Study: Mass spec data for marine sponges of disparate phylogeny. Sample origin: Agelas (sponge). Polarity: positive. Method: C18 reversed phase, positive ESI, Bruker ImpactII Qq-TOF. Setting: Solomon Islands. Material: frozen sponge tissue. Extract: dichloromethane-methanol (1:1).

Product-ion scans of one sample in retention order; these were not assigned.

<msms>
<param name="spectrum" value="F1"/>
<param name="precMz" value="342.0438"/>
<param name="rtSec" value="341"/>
<m_z>173.9314 171.9336 326.0234 241.1119 143.9396 145.9376 327.0223 325.0236 199.0913 148.0823 114.0626 229.1120 122.0674 174.9347</m_z>
<i>999 990 180 116 106 93 93 90 75 73 67 64 62 59</i>
</msms>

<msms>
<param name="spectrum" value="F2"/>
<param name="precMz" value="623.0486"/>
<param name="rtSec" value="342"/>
<m_z>148.0821 621.0304 122.0674 160.0818 231.1279 248.1541 260.1537 149.0850 620.0350 243.1277 177.1077 201.1070 450.1046 84.0534</m_z>
<i>999 986 312 255 114 107 107 106 105 97 83 69 65 63</i>
</msms>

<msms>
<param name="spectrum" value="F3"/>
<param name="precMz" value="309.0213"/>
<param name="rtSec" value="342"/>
<m_z>171.9334 173.9313 148.0820 143.9396 303.1574 122.0674 145.9374 231.1279 172.9367 277.1794 189.1073 96.0528 136.0826 201.1068</m_z>
<i>999 625 210 118 95 93 74 50 49 46 45 43 42 42</i>
</msms>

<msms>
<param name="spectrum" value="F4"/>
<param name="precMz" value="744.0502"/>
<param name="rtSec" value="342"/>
<m_z>207.0477 148.0820 177.1074 742.0299 160.0817 122.0671 245.0625 229.1116 350.0322 348.0345 366.1225 241.1117 571.1022 573.1002</m_z>
<i>999 684 618 424 212 180 122 102 96 93 90 87 71 70</i>
</msms>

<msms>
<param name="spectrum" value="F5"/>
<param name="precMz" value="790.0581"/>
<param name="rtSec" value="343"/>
<m_z>758.0084 245.0622 207.0479 760.0107 757.0168 756.0084 759.0123 788.0320 338.0814 321.0552 244.0544 511.0048 509.0064 433.0145</m_z>
<i>999 854 770 626 531 487 459 360 351 322 297 290 283 270</i>
</msms>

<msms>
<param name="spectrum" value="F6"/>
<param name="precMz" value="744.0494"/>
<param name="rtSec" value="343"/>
<m_z>207.0478 148.0822 177.1075 742.0285 160.0819 122.0675 245.0624 350.0325 348.0344 241.1119 229.1120 571.1017 573.0997 366.1233</m_z>
<i>999 651 619 465 211 161 123 100 98 92 89 81 78 74</i>
</msms>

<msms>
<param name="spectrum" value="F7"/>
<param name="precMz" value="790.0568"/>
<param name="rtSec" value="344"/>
<m_z>758.0080 245.0626 207.0478 760.0101 756.0079 759.0149 757.0185 788.0311 338.0812 509.0078 321.0556 433.0161 511.0055 435.0128</m_z>
<i>999 770 722 586 473 411 407 392 332 315 315 296 290 270</i>
</msms>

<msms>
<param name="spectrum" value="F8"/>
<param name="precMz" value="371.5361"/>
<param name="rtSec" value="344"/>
<m_z>171.9337 173.9315 285.0627 286.0611 122.0673 143.9398 229.1125 145.9372 299.0502 231.0802 112.0466 172.9366 148.0822 251.8396</m_z>
<i>999 917 129 117 84 76 76 75 69 57 56 56 52 50</i>
</msms>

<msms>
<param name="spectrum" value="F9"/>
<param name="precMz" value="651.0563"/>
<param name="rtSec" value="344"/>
<m_z>649.0265 229.1120 241.1119 276.1477 619.0155 122.0673 288.1474 259.1225 148.0823 177.1076 258.1381 199.0910 621.0142 175.0921</m_z>
<i>999 975 746 566 544 420 361 350 304 286 271 267 258 244</i>
</msms>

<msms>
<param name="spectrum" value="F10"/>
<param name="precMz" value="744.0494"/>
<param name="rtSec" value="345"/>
<m_z>207.0475 148.0818 177.1073 742.0259 160.0815 122.0670 245.0624 348.0335 350.0322 241.1116 571.1010 573.0983 229.1118 383.1483</m_z>
<i>999 699 646 434 206 175 134 103 91 88 85 85 75 70</i>
</msms>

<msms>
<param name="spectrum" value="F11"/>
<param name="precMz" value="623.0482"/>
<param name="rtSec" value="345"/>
<m_z>148.0816 621.0287 160.0812 149.0847 620.0333 122.0672 260.1530 243.1269 248.1534 177.1072 231.1273 450.1028 84.0532 201.1064</m_z>
<i>999 838 260 112 99 89 86 80 79 73 71 65 60 59</i>
</msms>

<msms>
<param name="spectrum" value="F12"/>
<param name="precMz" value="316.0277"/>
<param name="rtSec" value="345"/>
<m_z>171.9330 173.9310 143.9393 145.0928 245.1061 145.9370 158.0817 172.9364 160.0807 289.1780 174.9341 243.1268 188.0744 257.1059</m_z>
<i>999 619 113 73 70 68 48 46 43 34 33 32 30 30</i>
</msms>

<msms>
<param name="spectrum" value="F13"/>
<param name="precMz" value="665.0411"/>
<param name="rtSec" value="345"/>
<m_z>257.1056 243.0905 242.1063 274.1317 663.0187 245.1057 445.0578 447.0560 242.0833 215.0857 225.0807 258.1086 213.0804 635.0086</m_z>
<i>999 436 365 359 290 283 247 214 185 172 162 143 123 112</i>
</msms>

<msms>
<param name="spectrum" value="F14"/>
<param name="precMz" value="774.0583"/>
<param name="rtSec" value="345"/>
<m_z>207.0473 742.0083 364.1060 744.0069 175.0914 552.0580 740.0100 554.0566 381.1323 743.0110 322.0860 348.0167 346.0181 772.0356</m_z>
<i>999 985 852 509 499 488 476 474 397 283 206 201 193 193</i>
</msms>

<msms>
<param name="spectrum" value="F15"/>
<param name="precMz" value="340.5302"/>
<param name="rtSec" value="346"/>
<m_z>171.9330 173.9309 326.0223 143.9391 241.1112 145.9371 327.0215 325.0233 199.0908 148.0815 114.0623 177.1070 188.9591 122.0671</m_z>
<i>999 872 161 102 95 89 82 76 64 62 57 54 54 52</i>
</msms>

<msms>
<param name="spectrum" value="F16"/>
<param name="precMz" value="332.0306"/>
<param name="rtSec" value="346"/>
<m_z>171.9331 173.9309 243.0903 173.0759 143.9394 145.9373 257.1057 172.9364 188.9591 215.0858 231.0909 200.9588 202.9565 174.9339</m_z>
<i>999 762 214 130 87 67 57 52 48 45 45 42 39 38</i>
</msms>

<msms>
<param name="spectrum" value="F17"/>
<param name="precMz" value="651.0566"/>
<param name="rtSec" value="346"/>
<m_z>649.0239 229.1118 276.1469 241.1114 619.0136 288.1466 259.1223 122.0669 148.0817 177.1069 449.0712 199.0906 227.0959 258.1008</m_z>
<i>999 697 579 519 393 373 370 313 264 242 226 218 217 210</i>
</msms>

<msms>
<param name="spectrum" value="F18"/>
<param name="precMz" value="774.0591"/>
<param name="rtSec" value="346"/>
<m_z>207.0473 364.1060 742.0067 175.0917 552.0586 554.0565 381.1320 740.0089 744.0060 743.0097 322.0863 346.0182 348.0169 352.1064</m_z>
<i>999 803 735 530 453 437 399 369 369 221 207 198 183 152</i>
</msms>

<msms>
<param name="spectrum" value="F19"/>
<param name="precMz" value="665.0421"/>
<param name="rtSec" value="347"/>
<m_z>243.0902 257.1054 431.0419 433.0404 242.1061 663.0184 231.0907 274.1313 245.1055 635.0054 244.0937 445.0551 447.0551 215.0855</m_z>
<i>999 576 259 241 219 213 195 193 175 147 135 131 126 121</i>
</msms>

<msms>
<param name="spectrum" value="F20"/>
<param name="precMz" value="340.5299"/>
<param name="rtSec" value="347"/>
<m_z>171.9329 173.9308 326.0220 143.9391 241.1111 327.0213 325.0231 145.9369 199.0907 188.9590 114.0623 148.0815 172.9361 122.0670</m_z>
<i>999 884 181 96 93 92 85 81 60 58 56 53 52 51</i>
</msms>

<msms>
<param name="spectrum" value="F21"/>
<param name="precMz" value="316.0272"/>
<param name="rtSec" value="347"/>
<m_z>171.9330 173.9309 143.9391 245.1058 145.9371 145.0925 158.0818 172.9362 174.9336 160.0813 289.1772 274.1311 257.1062 163.0664</m_z>
<i>999 655 110 74 73 58 51 49 38 37 37 33 33 32</i>
</msms>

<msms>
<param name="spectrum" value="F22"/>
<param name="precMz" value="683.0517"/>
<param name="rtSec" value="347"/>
<m_z>651.0022 273.0995 649.0043 653.0021 231.0790 652.0051 214.0537 241.1110 316.1035 229.1107 650.0095 619.0124 290.1253 100.0470</m_z>
<i>999 744 543 518 311 269 237 209 191 174 154 131 127 121</i>
</msms>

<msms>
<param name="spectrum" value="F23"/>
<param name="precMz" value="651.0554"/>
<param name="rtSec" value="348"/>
<m_z>649.0225 229.1111 276.1471 241.1108 259.1222 258.1008 288.1463 619.0124 122.0671 449.0701 148.0819 648.0070 620.0020 177.1072</m_z>
<i>999 652 558 446 364 343 329 318 269 244 230 226 207 196</i>
</msms>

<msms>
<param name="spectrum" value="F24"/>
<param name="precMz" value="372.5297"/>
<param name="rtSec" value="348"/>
<m_z>171.9329 173.9310 207.0473 143.9392 148.0818 251.8388 145.9375 174.9343 172.9362 112.0464 96.0524 229.1123 122.0670 341.0268</m_z>
<i>999 992 107 78 71 62 58 56 55 53 49 48 48 47</i>
</msms>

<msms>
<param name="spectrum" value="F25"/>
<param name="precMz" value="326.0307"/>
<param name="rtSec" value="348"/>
<m_z>171.9330 173.9308 143.9391 145.9369 174.9343 172.9361 188.9590 190.9572 242.0937 259.1206 230.0952 172.0794 148.0817 187.0904</m_z>
<i>999 946 101 95 52 48 45 40 37 36 36 35 33 33</i>
</msms>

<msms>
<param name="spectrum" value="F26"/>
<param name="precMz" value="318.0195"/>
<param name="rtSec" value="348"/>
<m_z>171.9328 173.9307 143.9389 145.9370 145.0927 245.1057 174.9340 160.0808 158.0814 172.9363 148.0814 257.1052 289.1779 232.0553</m_z>
<i>999 977 110 98 68 65 56 54 50 49 47 42 35 34</i>
</msms>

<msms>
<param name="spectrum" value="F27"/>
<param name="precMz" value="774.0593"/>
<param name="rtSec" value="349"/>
<m_z>207.0473 742.0081 364.1060 175.0915 744.0076 740.0094 552.0574 554.0562 381.1320 743.0108 348.0162 322.0855 346.0178 772.0342</m_z>
<i>999 927 776 456 446 438 435 420 382 263 204 197 194 175</i>
</msms>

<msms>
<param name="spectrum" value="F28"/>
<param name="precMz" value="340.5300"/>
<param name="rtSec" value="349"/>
<m_z>171.9329 173.9308 326.0216 143.9392 327.0208 325.0229 241.1110 145.9370 199.0904 188.9589 148.0815 172.9362 114.0622 190.9569</m_z>
<i>999 878 172 92 89 83 82 78 58 57 55 55 52 50</i>
</msms>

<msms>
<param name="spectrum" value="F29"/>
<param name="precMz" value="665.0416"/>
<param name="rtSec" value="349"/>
<m_z>243.0902 257.1054 431.0421 433.0404 635.0059 245.1057 231.0908 274.1315 663.0181 242.1061 633.0044 215.0858 445.0552 244.0938</m_z>
<i>999 535 257 234 230 195 176 172 165 163 159 130 128 123</i>
</msms>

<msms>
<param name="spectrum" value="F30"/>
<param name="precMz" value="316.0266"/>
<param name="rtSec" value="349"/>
<m_z>171.9329 173.9308 143.9391 145.0924 163.0668 145.9370 245.1060 158.0816 172.9362 174.9338 160.0812 257.1053 289.1780 243.1264</m_z>
<i>999 664 108 85 72 71 61 56 54 41 40 39 39 38</i>
</msms>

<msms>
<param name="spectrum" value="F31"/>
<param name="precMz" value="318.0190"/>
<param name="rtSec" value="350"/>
<m_z>171.9330 173.9308 145.9370 143.9391 145.0924 160.0809 245.1059 174.9340 172.9360 148.0814 257.1055 243.1270 158.0816 215.0853</m_z>
<i>999 947 121 118 71 65 57 55 51 47 45 45 42 41</i>
</msms>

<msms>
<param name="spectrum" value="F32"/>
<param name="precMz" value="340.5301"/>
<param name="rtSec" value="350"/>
<m_z>171.9329 173.9308 326.0223 143.9389 145.9370 327.0214 241.1106 325.0228 188.9591 190.9570 172.9362 148.0814 199.0907 177.1072</m_z>
<i>999 863 149 90 77 75 72 71 56 54 54 51 51 42</i>
</msms>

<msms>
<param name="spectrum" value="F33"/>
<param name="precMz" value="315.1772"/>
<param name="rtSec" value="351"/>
<m_z>173.9308 171.9331 174.9340 145.9368 148.0816 163.0667 143.9390 145.0924 149.0840 158.0815 160.0810 243.1257 245.1062 172.9359</m_z>
<i>999 770 203 129 117 96 87 63 46 46 45 44 40 38</i>
</msms>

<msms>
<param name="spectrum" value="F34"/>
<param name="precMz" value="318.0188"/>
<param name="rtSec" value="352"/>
<m_z>171.9331 173.9311 145.9373 143.9393 245.1057 257.1056 160.0812 215.0854 148.0816 172.9364 174.9339 145.0926 187.0908 274.1317</m_z>
<i>999 971 111 111 62 62 56 54 53 49 49 48 46 45</i>
</msms>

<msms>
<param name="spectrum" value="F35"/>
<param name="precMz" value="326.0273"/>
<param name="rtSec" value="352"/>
<m_z>173.9310 171.9330 143.9393 145.9373 172.9365 174.9343 190.9572 188.9592 242.0942 187.0909 259.1200 172.0802 243.1268 160.0813</m_z>
<i>999 975 101 97 62 57 55 54 41 40 35 34 32 32</i>
</msms>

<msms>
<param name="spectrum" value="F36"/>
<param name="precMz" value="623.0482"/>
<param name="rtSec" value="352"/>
<m_z>148.0815 621.0284 160.0812 149.0845 620.0330 260.1526 243.1263 248.1529 177.1070 231.1272 450.1027 84.0530 201.1065 218.1322</m_z>
<i>999 826 272 111 92 86 77 71 68 66 62 58 54 47</i>
</msms>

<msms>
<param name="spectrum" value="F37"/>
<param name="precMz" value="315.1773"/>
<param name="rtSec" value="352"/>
<m_z>173.9311 171.9331 163.0670 174.9341 145.9371 148.0819 143.9391 239.1165 257.1054 149.0847 160.0814 145.0925 177.0818 245.1068</m_z>
<i>999 790 220 187 131 124 99 79 52 49 45 45 42 41</i>
</msms>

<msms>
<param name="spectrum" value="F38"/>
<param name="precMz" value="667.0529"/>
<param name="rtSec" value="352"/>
<m_z>243.0903 635.0075 257.1055 633.0087 637.0059 245.1057 433.0413 122.0669 665.0182 215.0854 636.0102 191.0861 231.0906 431.0421</m_z>
<i>999 938 723 483 463 386 341 295 273 269 260 250 203 189</i>
</msms>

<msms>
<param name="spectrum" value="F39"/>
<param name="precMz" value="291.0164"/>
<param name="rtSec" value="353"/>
<m_z>100.0725 171.9332 173.9314 118.0824 101.0562 272.9963 270.9979 101.0755 289.0091 143.9389 145.9371 289.0980 172.9366 174.9339</m_z>
<i>999 456 436 300 112 60 55 54 51 42 40 31 24 22</i>
</msms>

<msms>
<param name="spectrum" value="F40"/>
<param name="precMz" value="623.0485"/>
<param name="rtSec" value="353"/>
<m_z>148.0818 621.0294 160.0813 149.0846 260.1527 620.0338 248.1535 177.1075 243.1268 84.0530 231.1273 450.1036 201.1064 218.1325</m_z>
<i>999 774 292 119 91 86 83 79 79 78 72 64 63 49</i>
</msms>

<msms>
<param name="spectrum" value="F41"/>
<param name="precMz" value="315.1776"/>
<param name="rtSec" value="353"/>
<m_z>171.9332 173.9310 163.0669 174.9342 145.9374 143.9392 148.0817 239.1164 257.1059 215.0854 188.9589 223.0330 274.1319 187.0912</m_z>
<i>999 976 178 158 135 121 97 65 64 60 55 54 53 51</i>
</msms>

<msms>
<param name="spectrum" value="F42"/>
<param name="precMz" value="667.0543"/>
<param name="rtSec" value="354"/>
<m_z>635.0079 257.1055 633.0098 637.0061 245.1057 243.0900 122.0671 215.0852 636.0105 191.0858 634.0128 187.0913 433.0439 274.1314</m_z>
<i>999 647 501 487 419 384 330 311 271 255 145 144 134 126</i>
</msms>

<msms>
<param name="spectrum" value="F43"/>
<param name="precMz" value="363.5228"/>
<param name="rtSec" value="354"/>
<m_z>171.9332 173.9312 243.0905 251.8395 145.9377 143.9392 172.9362 112.0467 249.8410 174.9345 173.0759 188.9592 190.9571 175.0911</m_z>
<i>999 870 102 82 76 73 52 51 50 46 46 44 39 36</i>
</msms>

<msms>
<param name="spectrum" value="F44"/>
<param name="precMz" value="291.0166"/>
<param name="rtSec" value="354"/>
<m_z>100.0724 173.9311 171.9333 118.0821 101.0564 270.9985 272.9963 289.0090 101.0755 145.9373 143.9390 119.0854 172.9356</m_z>
<i>999 420 375 272 107 49 45 43 41 38 33 23 20</i>
</msms>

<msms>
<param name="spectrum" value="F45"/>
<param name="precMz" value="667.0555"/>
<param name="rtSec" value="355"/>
<m_z>635.0085 257.1061 637.0065 633.0104 245.1065 122.0672 215.0856 636.0112 191.0863 243.0911 634.0132 162.0607 187.0917 110.0677</m_z>
<i>999 635 497 467 385 332 287 256 255 208 143 138 132 130</i>
</msms>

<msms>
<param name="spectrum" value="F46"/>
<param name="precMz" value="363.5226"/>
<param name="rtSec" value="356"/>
<m_z>171.9337 173.9315 243.0912 251.8396 143.9400 145.9373 173.0765 112.0472 249.8420 172.9363 188.9597 174.9339 190.9576 253.8369</m_z>
<i>999 876 134 107 78 62 59 58 56 52 49 46 41 32</i>
</msms>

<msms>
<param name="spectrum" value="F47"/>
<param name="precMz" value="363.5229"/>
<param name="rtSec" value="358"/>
<m_z>171.9340 173.9318 243.0917 251.8395 143.9396 145.9377 249.8412 172.9370 173.0770 112.0473 174.9352 317.0012 188.9605 190.9579</m_z>
<i>999 903 115 101 84 68 67 59 56 52 48 47 44 37</i>
</msms>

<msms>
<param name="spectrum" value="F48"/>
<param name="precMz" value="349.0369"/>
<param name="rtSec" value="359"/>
<m_z>171.9352 173.9332 163.0689 239.1198 251.8421 143.9407 203.0883 188.9615 145.9395 174.0617 174.9365 233.1089 249.8449 190.9598</m_z>
<i>999 939 110 82 80 76 69 69 64 58 51 50 49 45</i>
</msms>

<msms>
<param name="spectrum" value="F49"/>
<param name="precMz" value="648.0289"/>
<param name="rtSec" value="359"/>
<m_z>258.1038 259.1351 242.1093 270.1037 646.0118 230.1096 246.1037 430.0638 257.0964 254.1093 259.1069 241.0778 432.0620 260.1375</m_z>
<i>999 764 686 282 265 212 205 186 178 152 134 129 115 88</i>
</msms>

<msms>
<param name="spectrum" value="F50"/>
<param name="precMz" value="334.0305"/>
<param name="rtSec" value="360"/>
<m_z>171.9371 173.9350 257.1117 215.0903 143.9426 145.9405 188.9637 190.9616 243.1325 187.0956 223.0379 245.1114 224.0366 317.1434</m_z>
<i>999 973 102 97 90 87 76 73 72 68 67 65 63 55</i>
</msms>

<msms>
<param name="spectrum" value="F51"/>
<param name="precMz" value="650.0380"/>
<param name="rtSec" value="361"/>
<m_z>259.1382 242.1120 650.0311 258.1066 648.0272 230.1119 430.0685 432.0663 270.1067 258.1284 254.1118 260.1409 257.0996 246.1066</m_z>
<i>999 878 856 587 532 251 209 196 183 177 173 136 120 116</i>
</msms>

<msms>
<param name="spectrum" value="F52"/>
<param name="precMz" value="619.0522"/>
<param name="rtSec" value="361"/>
<m_z>148.0853 619.0458 160.0850 191.0906 122.0702 260.1589 248.1592 177.1115 243.1326 149.0884 231.1326 84.0552 448.1163 277.1843</m_z>
<i>999 410 279 188 127 99 89 74 73 72 70 66 62 55</i>
</msms>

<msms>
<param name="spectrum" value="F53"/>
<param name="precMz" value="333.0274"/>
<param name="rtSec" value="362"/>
<m_z>171.9380 173.9361 243.1339 143.9436 145.9413 257.1133 215.0918 188.9646 190.9626 172.9414 174.9393 245.1132 243.0970 187.0967</m_z>
<i>999 925 89 87 79 76 73 67 65 54 52 50 50 48</i>
</msms>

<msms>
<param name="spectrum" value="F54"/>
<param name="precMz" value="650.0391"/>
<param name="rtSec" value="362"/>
<m_z>259.1395 242.1134 650.0352 648.0318 258.1082 230.1137 430.0715 432.0688 254.1132 258.1317 229.1170 260.1418 270.1087 243.1152</m_z>
<i>999 855 783 453 393 270 205 183 181 181 174 143 121 119</i>
</msms>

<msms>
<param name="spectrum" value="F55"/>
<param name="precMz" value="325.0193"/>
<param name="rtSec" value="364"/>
<m_z>171.9385 173.9364 229.1190 143.9438 145.9416 187.0972 258.1452 217.1193 172.9420 174.9396 257.1143 146.0707 134.0710 172.0745</m_z>
<i>999 892 195 102 96 77 63 59 56 50 50 43 42 42</i>
</msms>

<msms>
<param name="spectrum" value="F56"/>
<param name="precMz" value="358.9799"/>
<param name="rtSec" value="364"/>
<m_z>173.9364 171.9385 251.8468 253.8448 249.8488 145.9416 143.9439 174.9396 172.9418 160.0860 262.1404 317.0097 213.0764 190.9632</m_z>
<i>999 863 183 92 81 77 71 58 54 50 50 48 45 43</i>
</msms>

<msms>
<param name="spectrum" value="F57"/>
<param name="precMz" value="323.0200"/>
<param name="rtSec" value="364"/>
<m_z>171.9386 173.9365 229.1190 143.9439 258.1456 257.1141 187.0977 217.1187 145.9417 134.0706 188.9653 172.9420 146.0708 175.0970</m_z>
<i>999 464 171 98 63 63 56 55 44 43 42 42 41 41</i>
</msms>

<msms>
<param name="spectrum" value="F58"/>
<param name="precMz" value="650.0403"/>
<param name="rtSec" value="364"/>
<m_z>259.1402 242.1141 650.0372 229.1183 648.0353 258.1087 241.1180 230.1147 430.0729 619.0331 254.1137 432.0698 258.1349 431.0722</m_z>
<i>999 868 823 626 459 344 285 257 203 184 172 169 156 137</i>
</msms>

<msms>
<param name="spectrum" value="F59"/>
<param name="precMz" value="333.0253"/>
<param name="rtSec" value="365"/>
<m_z>171.9388 173.9367 243.0983 145.9421 143.9440 173.0811 172.9419 190.9633 215.0927 174.9400 188.9653 257.1134 245.1139 187.0979</m_z>
<i>999 989 154 100 98 92 55 54 53 52 52 49 39 35</i>
</msms>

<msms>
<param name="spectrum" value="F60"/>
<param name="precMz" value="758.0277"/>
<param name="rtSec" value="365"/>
<m_z>350.1022 758.0272 367.1288 756.0278 393.1081 338.1024 351.1044 538.0613 366.1200 540.0580 270.1457 368.1314 242.1148 362.1030</m_z>
<i>999 677 588 351 257 243 155 148 137 131 126 94 71 71</i>
</msms>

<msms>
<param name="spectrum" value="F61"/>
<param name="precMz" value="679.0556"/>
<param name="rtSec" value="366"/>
<m_z>257.1140 679.0541 242.1143 274.1406 447.0707 245.1140 445.0727 677.0555 258.1125 215.0923 242.0906 269.1144 225.0877 270.1100</m_z>
<i>999 564 366 354 249 244 230 229 216 175 149 148 145 119</i>
</msms>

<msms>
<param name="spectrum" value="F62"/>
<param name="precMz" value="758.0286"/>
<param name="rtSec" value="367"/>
<m_z>350.1024 758.0270 367.1289 756.0273 393.1086 338.1027 351.1053 540.0582 538.0605 366.1210 270.1458 368.1309 242.1150 539.0573</m_z>
<i>999 639 596 320 251 247 164 146 137 128 128 92 67 60</i>
</msms>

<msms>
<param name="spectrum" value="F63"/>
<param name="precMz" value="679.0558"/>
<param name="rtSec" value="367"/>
<m_z>257.1140 679.0544 242.1143 274.1406 245.1141 677.0565 445.0720 447.0707 215.0925 258.1139 242.0906 225.0879 213.0876 269.1151</m_z>
<i>999 566 369 346 263 242 234 224 175 164 152 133 112 101</i>
</msms>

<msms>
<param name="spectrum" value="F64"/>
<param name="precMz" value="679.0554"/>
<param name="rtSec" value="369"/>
<m_z>257.1141 679.0551 274.1406 242.1142 245.1140 677.0568 445.0728 447.0707 215.0926 242.0909 258.1149 225.0878 213.0878 413.0466</m_z>
<i>999 604 379 378 274 259 239 230 184 168 143 136 113 105</i>
</msms>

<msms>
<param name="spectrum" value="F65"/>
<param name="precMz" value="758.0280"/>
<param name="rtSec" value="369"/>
<m_z>350.1026 758.0270 367.1292 756.0284 338.1023 393.1083 351.1050 540.0593 366.1213 270.1457 538.0616 368.1320 242.1149 362.1024</m_z>
<i>999 718 599 353 270 253 183 162 157 139 135 104 71 60</i>
</msms>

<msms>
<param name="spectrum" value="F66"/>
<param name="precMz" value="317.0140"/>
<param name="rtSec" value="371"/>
<m_z>171.9390 173.9368 143.9445 145.9422 185.9544 187.9522 160.0862 172.9418 148.0871 173.0820 242.1152 96.0558 239.1048 174.9401</m_z>
<i>999 831 105 80 71 66 56 55 54 43 40 34 33 33</i>
</msms>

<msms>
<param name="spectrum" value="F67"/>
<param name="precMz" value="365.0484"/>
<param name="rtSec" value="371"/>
<m_z>171.9388 173.9367 317.0100 213.0768 243.0985 188.9655 272.1248 318.0090 190.9635 251.8474 143.9441 255.0984 114.0659 145.9419</m_z>
<i>999 970 130 98 98 79 78 77 77 75 74 68 63 63</i>
</msms>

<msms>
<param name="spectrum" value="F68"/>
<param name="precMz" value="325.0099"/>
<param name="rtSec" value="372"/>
<m_z>171.9388 173.9367 242.0906 257.1140 172.0740 129.0606 242.1135 229.1190 143.9441 145.9420 188.9653 225.0879 274.1407 190.9634</m_z>
<i>999 956 267 223 179 110 105 104 99 83 68 67 63 60</i>
</msms>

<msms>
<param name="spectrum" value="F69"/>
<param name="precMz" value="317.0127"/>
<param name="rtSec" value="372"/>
<m_z>171.9389 173.9367 239.1032 143.9438 145.9419 268.1298 187.9520 185.9541 160.0857 174.9402 148.0866 172.9424 251.1038 240.1038</m_z>
<i>999 943 171 113 105 88 75 62 61 57 56 48 46 42</i>
</msms>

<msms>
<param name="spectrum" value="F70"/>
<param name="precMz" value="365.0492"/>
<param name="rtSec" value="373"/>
<m_z>171.9388 173.9366 317.0102 251.8473 243.0983 213.0769 188.9653 272.1249 190.9634 318.0092 255.0987 143.9441 114.0661 145.9419</m_z>
<i>999 921 117 100 99 98 81 69 69 67 64 64 60 60</i>
</msms>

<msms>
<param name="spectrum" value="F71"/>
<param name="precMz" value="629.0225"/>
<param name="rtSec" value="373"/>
<m_z>268.1301 629.0203 285.1564 251.1039 627.0217 218.1032 458.0862 611.0102 456.0889 239.1037 612.0061 201.0766 269.1319 613.0089</m_z>
<i>999 968 774 511 486 311 257 248 243 218 188 185 182 139</i>
</msms>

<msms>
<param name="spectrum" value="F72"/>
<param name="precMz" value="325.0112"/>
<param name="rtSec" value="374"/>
<m_z>171.9387 173.9366 242.0905 257.1141 172.0738 242.1134 129.0605 143.9440 145.9420 229.1191 188.9650 225.0880 274.1406 202.9633</m_z>
<i>999 957 257 225 187 114 111 108 83 80 72 69 68 64</i>
</msms>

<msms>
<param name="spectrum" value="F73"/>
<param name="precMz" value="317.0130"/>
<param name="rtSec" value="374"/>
<m_z>171.9386 173.9367 239.1033 143.9438 145.9420 268.1294 148.0860 172.9420 251.1036 187.9515 315.2791 185.9544 174.9394 160.0868</m_z>
<i>999 916 136 97 90 88 70 59 58 51 47 46 42 36</i>
</msms>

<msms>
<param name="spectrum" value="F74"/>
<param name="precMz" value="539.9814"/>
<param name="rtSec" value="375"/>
<m_z>179.0923 539.9808 150.0658 537.9837 180.0953 162.0656 171.9389 173.9370 153.0772 167.0923 138.0661 352.0222 367.0515 340.0227</m_z>
<i>999 255 176 108 80 78 74 56 40 40 34 28 27 27</i>
</msms>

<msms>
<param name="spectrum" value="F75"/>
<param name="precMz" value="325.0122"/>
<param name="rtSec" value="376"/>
<m_z>171.9388 173.9368 257.1142 242.0907 172.0741 242.1140 129.0608 143.9440 145.9421 229.1193 188.9656 190.9635 172.9420 274.1407</m_z>
<i>999 929 196 191 130 102 95 87 81 59 59 58 58 56</i>
</msms>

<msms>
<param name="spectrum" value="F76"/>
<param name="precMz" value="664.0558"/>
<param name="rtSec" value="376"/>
<m_z>259.1408 242.1144 664.0555 662.0565 230.1143 430.0731 432.0711 254.1145 258.1331 260.1433 243.1166 271.1413 644.0113 225.0881</m_z>
<i>999 836 653 316 242 210 203 182 148 121 107 65 63 62</i>
</msms>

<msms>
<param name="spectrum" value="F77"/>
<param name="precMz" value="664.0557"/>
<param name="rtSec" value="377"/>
<m_z>259.1408 242.1143 664.0559 662.0573 230.1142 430.0730 432.0708 254.1146 258.1333 260.1432 243.1166 213.0882 644.0119 200.0927</m_z>
<i>999 814 629 308 247 208 200 178 168 127 103 66 61 60</i>
</msms>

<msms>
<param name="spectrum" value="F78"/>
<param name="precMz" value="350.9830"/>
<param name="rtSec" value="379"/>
<m_z>173.9370 171.9391 251.8477 148.0868 249.8497 253.8457 303.1676 189.1135 260.1620 201.1133 277.1884 231.1354 223.8528 143.9442</m_z>
<i>999 981 699 458 354 349 218 144 140 139 138 125 98 97</i>
</msms>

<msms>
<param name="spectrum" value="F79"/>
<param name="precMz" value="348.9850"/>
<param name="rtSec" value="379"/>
<m_z>171.9391 173.9371 251.8477 148.0868 249.8497 253.8457 303.1676 189.1135 201.1133 260.1618 277.1886 231.1352 143.9442 223.8530</m_z>
<i>999 861 683 430 351 250 209 130 127 125 123 115 91 83</i>
</msms>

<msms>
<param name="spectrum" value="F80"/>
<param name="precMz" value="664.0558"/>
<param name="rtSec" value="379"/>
<m_z>259.1411 242.1147 664.0564 662.0582 430.0733 432.0713 230.1146 258.1337 254.1145 260.1436 243.1168 271.1412 431.0697 415.0447</m_z>
<i>999 724 643 302 216 205 197 167 164 126 90 63 60 54</i>
</msms>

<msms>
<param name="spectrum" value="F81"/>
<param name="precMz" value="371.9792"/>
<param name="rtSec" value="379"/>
<m_z>251.8475 171.9391 173.9370 243.0987 249.8495 253.8457 173.0821 231.0990 260.1247 243.1347 280.8747 244.1023 148.0867 223.8529</m_z>
<i>999 982 902 772 478 454 307 151 127 123 113 90 83 82</i>
</msms>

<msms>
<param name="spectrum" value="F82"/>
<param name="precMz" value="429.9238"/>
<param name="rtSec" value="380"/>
<m_z>429.9240 427.9260 242.1150 102.0550 171.9391 173.9370 259.1409 251.8472 117.0785 249.8499 253.8463 200.0936 225.0883 243.1164</m_z>
<i>999 390 207 194 104 102 97 70 49 39 34 33 31 16</i>
</msms>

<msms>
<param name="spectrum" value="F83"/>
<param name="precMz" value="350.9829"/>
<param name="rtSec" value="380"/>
<m_z>171.9391 173.9370 251.8476 148.0869 249.8496 253.8456 303.1678 189.1134 277.1885 260.1620 201.1134 231.1353 143.9443 145.9424</m_z>
<i>999 992 668 461 330 323 192 149 138 129 129 126 101 95</i>
</msms>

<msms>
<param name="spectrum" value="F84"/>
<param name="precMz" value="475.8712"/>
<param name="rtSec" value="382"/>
<m_z>475.8712 473.8732 102.0551 117.0784 472.8785 130.0862</m_z>
<i>999 899 226 73 29 21</i>
</msms>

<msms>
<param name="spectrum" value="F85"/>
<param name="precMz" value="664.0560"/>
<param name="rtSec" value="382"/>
<m_z>259.1413 664.0563 242.1147 662.0583 430.0732 432.0714 258.1335 230.1147 254.1148 260.1435 243.1172 431.0699 413.0471 271.1415</m_z>
<i>999 703 664 335 235 218 176 166 152 129 79 65 59 59</i>
</msms>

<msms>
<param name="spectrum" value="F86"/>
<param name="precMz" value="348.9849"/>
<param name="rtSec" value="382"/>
<m_z>171.9389 173.9369 251.8473 148.0867 249.8495 253.8454 303.1673 277.1884 189.1132 260.1615 201.1132 231.1351 143.9441 145.9422</m_z>
<i>999 857 588 393 308 217 195 122 118 115 115 112 90 76</i>
</msms>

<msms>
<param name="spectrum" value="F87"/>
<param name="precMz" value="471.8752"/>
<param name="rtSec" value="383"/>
<m_z>471.8755 102.0551 117.0784 130.0867 342.7785 171.9388 173.9370 263.8606 261.8622 103.0586 335.8819 290.8837 333.8842 288.8847</m_z>
<i>999 370 107 38 30 26 24 17 16 15 14 12 11 10</i>
</msms>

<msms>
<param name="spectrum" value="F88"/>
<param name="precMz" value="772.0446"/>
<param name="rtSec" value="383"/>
<m_z>350.1030 367.1292 772.0441 393.1089 770.0459 338.1028 538.0607 540.0596 351.1056 366.1217 270.1460 368.1308 362.1036 242.1143</m_z>
<i>999 647 567 273 262 212 168 158 153 151 125 95 74 61</i>
</msms>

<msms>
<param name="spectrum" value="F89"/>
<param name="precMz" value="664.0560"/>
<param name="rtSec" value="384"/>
<m_z>259.1409 664.0560 242.1143 662.0576 430.0728 432.0708 258.1331 230.1142 254.1143 260.1433 243.1169 431.0692 413.0464 271.1410</m_z>
<i>999 691 655 327 230 220 173 159 152 126 79 63 61 57</i>
</msms>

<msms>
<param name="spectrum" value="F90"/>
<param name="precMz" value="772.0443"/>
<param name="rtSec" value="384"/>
<m_z>350.1027 367.1290 772.0436 393.1085 770.0452 338.1027 538.0613 540.0594 351.1052 366.1214 270.1461 368.1310 362.1029 242.1148</m_z>
<i>999 617 596 270 264 208 174 163 161 138 119 97 71 64</i>
</msms>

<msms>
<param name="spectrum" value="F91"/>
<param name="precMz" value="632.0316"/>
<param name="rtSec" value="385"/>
<m_z>259.1411 242.1146 430.0735 432.0709 191.0923 238.1298 632.0303 614.0184 598.0046 600.0036 203.0926 630.0308 254.1149 264.1091</m_z>
<i>999 619 539 525 437 354 316 258 226 208 198 196 194 175</i>
</msms>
